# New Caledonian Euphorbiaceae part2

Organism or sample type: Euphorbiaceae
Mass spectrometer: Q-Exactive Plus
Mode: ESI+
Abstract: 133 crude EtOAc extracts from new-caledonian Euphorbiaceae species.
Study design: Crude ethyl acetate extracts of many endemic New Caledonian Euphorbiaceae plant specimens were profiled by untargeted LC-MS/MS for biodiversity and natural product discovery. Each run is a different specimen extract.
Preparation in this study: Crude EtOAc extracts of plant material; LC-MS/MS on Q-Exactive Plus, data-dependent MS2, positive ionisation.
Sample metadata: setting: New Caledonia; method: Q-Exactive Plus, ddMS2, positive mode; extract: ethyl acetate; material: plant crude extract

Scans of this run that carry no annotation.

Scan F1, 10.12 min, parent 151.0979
**Large (> 20 %)** 151.0976,111.0794,110.0716
**Small (≤ 20 %)** 134.0713,124.0870,123.0918,110.0832,109.0764,97.0765,95.0606,93.0451,84.0561,83.0608,82.0656,69.0453,68.0501,68.0331,67.0297

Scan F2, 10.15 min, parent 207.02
**Large (> 20 %)** 133.9746,115.9643
**Small (≤ 20 %)** 165.1130,165.0773,137.0821,112.0872,110.0715,95.0607,63.9203

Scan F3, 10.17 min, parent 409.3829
**Large (> 20 %)** 308.8078,205.1944,203.1791,149.1326,137.1326,135.1168,123.1169,121.1012,109.1014,107.0858,95.0859,81.0703,69.0705
**Small (≤ 20 %)** 191.1794,163.1481,161.1323,147.1167,111.1170

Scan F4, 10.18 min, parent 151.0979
**Large (> 20 %)** 151.0976,111.0794,110.0716
**Small (≤ 20 %)** 134.0713,124.0871,123.0917,122.0714,109.0765,97.0764,95.0607,93.0451,84.0561,83.0608,82.0656,69.0453,68.0501,68.0331,67.0297

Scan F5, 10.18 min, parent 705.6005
**Large (> 20 %)** 705.6035
**Small (≤ 20 %)** 495.2648,439.2027,408.4860,391.1099,230.0284,109.1011,97.0751,93.0706,73.9973

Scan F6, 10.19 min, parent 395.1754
**Large (> 20 %)** 311.1170,98.0968
**Small (≤ 20 %)** 182.1542,96.0813,95.0859

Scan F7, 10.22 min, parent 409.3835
**Large (> 20 %)** 191.1794,177.1637,163.1482,161.1324,149.1326,137.1325,135.1169,123.1171,121.1013,109.1015,107.0859,95.0860,81.0704,69.0705
**Small (≤ 20 %)** 217.1951,203.1794,147.1169,111.1171

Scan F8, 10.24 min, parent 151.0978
**Large (> 20 %)** 151.0977,111.0794,110.0717
**Small (≤ 20 %)** 135.0917,134.0713,124.0871,123.0918,110.0835,109.0765,97.0766,95.0607,93.0452,84.0562,83.0609,82.0656,69.0454,68.0501,67.0297

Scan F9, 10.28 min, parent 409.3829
**Large (> 20 %)** 163.1480,149.1324,137.1324,135.1166,123.1167,121.1012,109.1013,107.0858,95.0858,81.0703,69.0704
**Small (≤ 20 %)** 271.2408,231.2108,189.1630,161.1321,147.1163,133.1013,111.1167

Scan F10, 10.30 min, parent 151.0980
**Large (> 20 %)** 151.0975,111.0793,110.0715
**Small (≤ 20 %)** 134.0711,124.0869,122.0713,110.0834,109.0764,97.0765,95.0607,93.0451,84.0561,83.0608,82.0656,69.0453,68.0500,67.0296,64.0208

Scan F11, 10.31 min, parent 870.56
**Large (> 20 %)** 593.2750,592.2672,533.2541
**Small (≤ 20 %)** 591.2582,577.2435,532.2448,531.2388,519.2379,492.2519,460.2238,459.2168

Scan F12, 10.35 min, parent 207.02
**Large (> 20 %)** 133.9745,115.9642
**Small (≤ 20 %)** 184.0015,179.0923,137.0820,95.0606

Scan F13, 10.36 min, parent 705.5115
**Large (> 20 %)** 705.5085
**Small (≤ 20 %)** 161.1333,118.1073,95.0857,81.0701,69.0706,56.0679

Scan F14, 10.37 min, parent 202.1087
**Large (> 20 %)** 161.0821
**Small (≤ 20 %)** 202.1088,179.0928,162.0885,134.0713,121.0637,120.0558,93.0453,79.0296

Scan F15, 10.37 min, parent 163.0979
**Large (> 20 %)** 163.0979,136.0871,122.0716,81.0454,54.0346
**Small (≤ 20 %)** 146.0712,140.0820,131.9744,123.0804,121.0763,121.0642,113.9641,112.9672,97.0767,95.0609,82.0532,80.0375,72.9377

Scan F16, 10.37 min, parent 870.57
**Large (> 20 %)** 593.2764,592.2686,533.2554
**Small (≤ 20 %)** 591.2603,577.2450,532.2457,531.2399,519.2393,492.2526,461.2327,460.2249,459.2180

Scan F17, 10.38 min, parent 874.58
**Large (> 20 %)** 595.2815,594.2771,593.2725,535.2608,534.2578,533.2544
**Small (≤ 20 %)** 596.2838,592.2689,536.2632,521.2462,520.2401,493.2530,463.2410,462.2327,461.2269,460.2218,459.2183,69.0705

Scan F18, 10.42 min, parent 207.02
**Large (> 20 %)** 133.9747,115.9643
**Small (≤ 20 %)** 165.1132,148.0866,137.0821,95.0608

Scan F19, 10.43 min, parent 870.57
**Large (> 20 %)** 593.2759,592.2680,533.2550
**Small (≤ 20 %)** 591.2596,577.2452,532.2452,531.2392,519.2390,492.2527,461.2324,460.2244,459.2178

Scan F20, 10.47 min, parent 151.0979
**Large (> 20 %)** 151.0977,111.0795,110.0717
**Small (≤ 20 %)** 134.0713,124.0871,123.0919,122.0716,109.0765,107.0604,97.0765,93.0452,84.0561,83.0609,82.0657,69.0454,68.0501,68.0331,67.0298

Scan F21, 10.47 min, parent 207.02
**Large (> 20 %)** 115.9643
**Small (≤ 20 %)** 179.0927,165.0767,137.0822,133.9747,116.9720,64.0137

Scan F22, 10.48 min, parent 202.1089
**Large (> 20 %)** 161.0822
**Small (≤ 20 %)** 202.1088,179.0928,175.0979,162.0890,134.0713,121.0639,120.0558,119.0607,102.0916,93.0452,79.0295

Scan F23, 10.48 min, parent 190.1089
**Large (> 20 %)** 190.1079,173.0822,163.0979,150.0904,149.0821,148.0869,122.0718,108.0563,107.0607,80.0500,67.0296
**Small (≤ 20 %)** 167.0067,147.0664,136.0871,124.0870,111.0794,110.0716,66.0344

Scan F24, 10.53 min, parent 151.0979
**Large (> 20 %)** 151.0977,111.0794,110.0717
**Small (≤ 20 %)** 134.0713,124.0871,123.0920,122.0716,109.0766,97.0764,95.0608,93.0452,84.0562,83.0609,82.0656,69.0453,68.0501,68.0331,67.0297

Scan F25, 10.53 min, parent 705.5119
**Large (> 20 %)** 705.5085
**Small (≤ 20 %)** 495.2663,248.7698,133.1009,107.0859,95.0862,81.0706,61.0780

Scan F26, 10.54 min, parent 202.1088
**Large (> 20 %)** 161.0820
**Small (≤ 20 %)** 202.1085,179.0926,162.0878,134.0709,121.0637,120.0557,93.0451,79.0295,68.0501

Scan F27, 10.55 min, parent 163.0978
**Large (> 20 %)** 163.0978,136.0870,122.0716,81.0453,54.0346
**Small (≤ 20 %)** 146.0713,140.0818,131.9746,123.0792,121.0763,121.0641,120.0560,113.9640,112.9670,97.0766,95.0608,80.0375,72.9378

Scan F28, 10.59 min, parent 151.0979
**Large (> 20 %)** 151.0977,111.0794,110.0717
**Small (≤ 20 %)** 134.0713,124.0871,123.0918,109.0766,107.0607,95.0609,93.0451,84.0561,83.0609,82.0657,69.0453,68.0501,68.0332,67.0297,63.9213

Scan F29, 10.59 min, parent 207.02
**Large (> 20 %)** 115.9643
**Small (≤ 20 %)** 165.1134,161.0824,137.0823,133.9747,116.9727,95.0610

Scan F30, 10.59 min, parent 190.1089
**Large (> 20 %)** 190.1082,173.0820,163.0974,150.0902,149.0822,148.0869,122.0713,108.0560,107.0608,80.0500,67.0297
**Small (≤ 20 %)** 132.0558,124.0870,110.0711,109.0762,95.0607,81.0452,66.0345

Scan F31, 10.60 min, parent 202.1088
**Large (> 20 %)** 161.0822
**Small (≤ 20 %)** 202.1088,179.0929,175.0978,162.0887,134.0714,121.0638,120.0558,119.0610,93.0452,79.0296

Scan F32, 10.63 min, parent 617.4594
**Large (> 20 %)** 617.4589
**Small (≤ 20 %)** 450.0774,142.0723,121.1018,112.0152,107.0857,95.0859,77.0702

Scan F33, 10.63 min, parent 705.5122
**Large (> 20 %)** 705.5079
**Small (≤ 20 %)** 628.2018,498.9601,391.8956,357.0548,163.1482,121.1011,118.9041,98.1127,95.0860,81.0704,69.0704

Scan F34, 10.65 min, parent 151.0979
**Large (> 20 %)** 151.0976,111.0793,110.0715
**Small (≤ 20 %)** 134.0711,124.0870,123.0915,122.0715,110.0832,109.0764,95.0607,84.0561,83.0608,82.0656,69.0453,68.0501,68.0331,67.0297,63.9219

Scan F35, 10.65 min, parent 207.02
**Large (> 20 %)** 133.9747,115.9642
**Small (≤ 20 %)** 165.1135,137.0822,116.9721,95.0605,63.9010

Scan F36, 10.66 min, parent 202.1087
**Large (> 20 %)** 161.0821
**Small (≤ 20 %)** 202.1087,179.0927,175.0979,162.0895,134.0714,121.0638,120.0557,119.0610,102.0917,93.0451,79.0295

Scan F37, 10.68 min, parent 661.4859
**Large (> 20 %)** 661.4852
**Small (≤ 20 %)** 395.9316,335.3315,189.9964,95.0861,81.0704

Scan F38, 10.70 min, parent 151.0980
**Large (> 20 %)** 151.0977,111.0794,110.0716
**Small (≤ 20 %)** 134.0712,124.0871,109.0765,107.0607,97.0764,95.0608,93.0451,84.0562,83.0608,82.0657,69.0453,68.0501,68.0331,67.0297,63.9225

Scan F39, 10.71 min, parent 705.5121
**Large (> 20 %)** 705.5090
**Small (≤ 20 %)** 688.2659,599.5623,466.3417,147.1171,131.8442,109.1015,67.9823

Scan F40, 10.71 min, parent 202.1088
**Large (> 20 %)** 161.0820
**Small (≤ 20 %)** 202.1085,179.0924,175.0978,162.0880,134.0712,121.0640,120.0558,119.0604,102.0917,93.0451,79.0295

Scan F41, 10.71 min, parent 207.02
**Large (> 20 %)** 115.9642
**Small (≤ 20 %)** 165.1136,137.0821,133.9746,95.0607,63.9050,63.9012

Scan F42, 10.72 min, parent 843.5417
**Large (> 20 %)** 565.2438,521.2546,503.2438
**Small (≤ 20 %)** 566.2455,537.2497,522.2554,504.2469,501.2264,493.2579,492.2144,491.2068,477.2677,69.0705

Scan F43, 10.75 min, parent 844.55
**Large (> 20 %)** 565.2438,521.2541,504.2469,503.2434
**Small (≤ 20 %)** 566.2473,537.2509,522.2568,505.2519,492.2121,491.2043,477.2672,69.0704

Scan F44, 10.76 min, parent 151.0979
**Large (> 20 %)** 151.0976,111.0793,110.0716
**Small (≤ 20 %)** 134.0713,124.0870,123.0919,110.0835,109.0764,97.0764,93.0453,84.0561,83.0608,82.0656,69.0453,68.0501,68.0330,67.0296,63.9247

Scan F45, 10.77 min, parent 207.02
**Large (> 20 %)** 133.9747,115.9643
**Small (≤ 20 %)** 179.0932,161.0822,156.9908,148.0868,137.0822,116.9725,95.0608

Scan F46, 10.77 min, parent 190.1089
**Large (> 20 %)** 190.1079,173.0813,163.0977,150.0901,149.0820,148.0869,122.0715,108.0559,107.0607,80.0501,67.0297,66.0345
**Small (≤ 20 %)** 111.0795,110.0717,109.0766,95.0608,83.0608,81.0453

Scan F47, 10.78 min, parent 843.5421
**Large (> 20 %)** 565.2441,521.2546,503.2440
**Small (≤ 20 %)** 566.2466,537.2504,522.2576,504.2470,501.2287,493.2637,492.2136,491.2064,477.2661

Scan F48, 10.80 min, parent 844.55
**Large (> 20 %)** 565.2441,521.2548,504.2474,503.2440
**Small (≤ 20 %)** 566.2482,538.2556,537.2505,522.2580,505.2515,492.2111,491.2062,477.2659,69.0705

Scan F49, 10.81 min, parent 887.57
**Large (> 20 %)** 887.5645,828.5515,827.5467,593.2756,575.2651,533.2556,531.2397,515.2424,503.2457,473.2339,459.2180
**Small (≤ 20 %)** 809.5372,559.2319,549.2436,519.2378,517.2631,487.2487,460.2235

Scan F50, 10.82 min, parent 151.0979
**Large (> 20 %)** 151.0977,111.0794,110.0716
**Small (≤ 20 %)** 134.0713,124.0871,123.0919,122.0714,109.0765,97.0765,95.0607,93.0452,84.0561,83.0609,82.0656,69.0453,68.0501,68.0331,67.0297

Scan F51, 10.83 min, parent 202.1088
**Large (> 20 %)** 161.0821
**Small (≤ 20 %)** 202.1085,179.0931,175.0977,162.0890,134.0710,121.0637,120.0558,119.0607,102.0919,93.0451,79.0296

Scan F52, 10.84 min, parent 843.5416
**Large (> 20 %)** 565.2444,521.2549,503.2441
**Small (≤ 20 %)** 566.2473,537.2500,522.2576,504.2477,492.2120,491.2061,477.2668

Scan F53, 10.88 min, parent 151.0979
**Large (> 20 %)** 151.0976,111.0794,110.0716
**Small (≤ 20 %)** 134.0713,124.0870,109.0764,107.0607,97.0764,95.0608,93.0450,84.0561,83.0609,82.0656,69.0453,68.0500,68.0330,67.0297,56.0502

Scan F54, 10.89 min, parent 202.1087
**Large (> 20 %)** 161.0821
**Small (≤ 20 %)** 202.1087,179.0927,175.0977,162.0887,134.0713,121.0641,120.0558,119.0606,102.0916,93.0450,79.0296

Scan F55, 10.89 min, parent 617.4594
**Large (> 20 %)** 617.4590
**Small (≤ 20 %)** 121.1019,109.1016,107.0863,95.0859,84.1005,81.0705

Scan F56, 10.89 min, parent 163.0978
**Large (> 20 %)** 163.0978,136.0871,122.0716,81.0453,54.0346
**Small (≤ 20 %)** 146.0716,140.0820,123.0800,121.0763,121.0641,113.9640,112.9672,97.0765,95.0608,82.0532,80.0375,72.9377

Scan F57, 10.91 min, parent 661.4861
**Large (> 20 %)** 661.4847
**Small (≤ 20 %)** 582.0311,189.0576,123.1178,107.0862

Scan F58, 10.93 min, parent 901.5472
**Large (> 20 %)** 573.2128,545.2185,529.2239,517.2231,499.2130
**Small (≤ 20 %)** 605.2388,563.2303,562.2164,561.2120,555.2017,546.2217,535.2349,530.2265,527.2094,518.2264,501.2353,473.1933,69.0704

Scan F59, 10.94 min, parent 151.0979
**Large (> 20 %)** 151.0977,111.0794,110.0716
**Small (≤ 20 %)** 134.0712,124.0871,123.0915,122.0712,109.0764,97.0766,95.0607,93.0452,84.0561,83.0609,82.0656,69.0453,68.0501,68.0330,67.0297

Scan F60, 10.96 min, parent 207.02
**Large (> 20 %)** 133.9748,115.9643
**Small (≤ 20 %)** 184.0015,179.0928,137.0821,116.9720,95.0608

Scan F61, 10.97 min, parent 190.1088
**Large (> 20 %)** 190.1080,173.0817,150.0901,149.0820,148.0868,122.0716,108.0558,107.0606,80.0500,67.0297
**Small (≤ 20 %)** 163.0976,147.0662,111.0792,110.0716,95.0605,83.0609,81.0449,66.0344

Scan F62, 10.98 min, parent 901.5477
**Large (> 20 %)** 573.2133,545.2186,529.2237,517.2235,499.2130
**Small (≤ 20 %)** 605.2398,574.2172,563.2297,562.2181,561.2113,555.2023,546.2213,535.2365,530.2267,527.2073,518.2289,473.1920,69.0705

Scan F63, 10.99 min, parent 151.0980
**Large (> 20 %)** 151.0978,111.0795,110.0717
**Small (≤ 20 %)** 134.0714,124.0871,123.0920,122.0715,110.0834,109.0766,97.0765,95.0608,84.0561,83.0609,82.0658,69.0454,68.0501,68.0331,67.0298
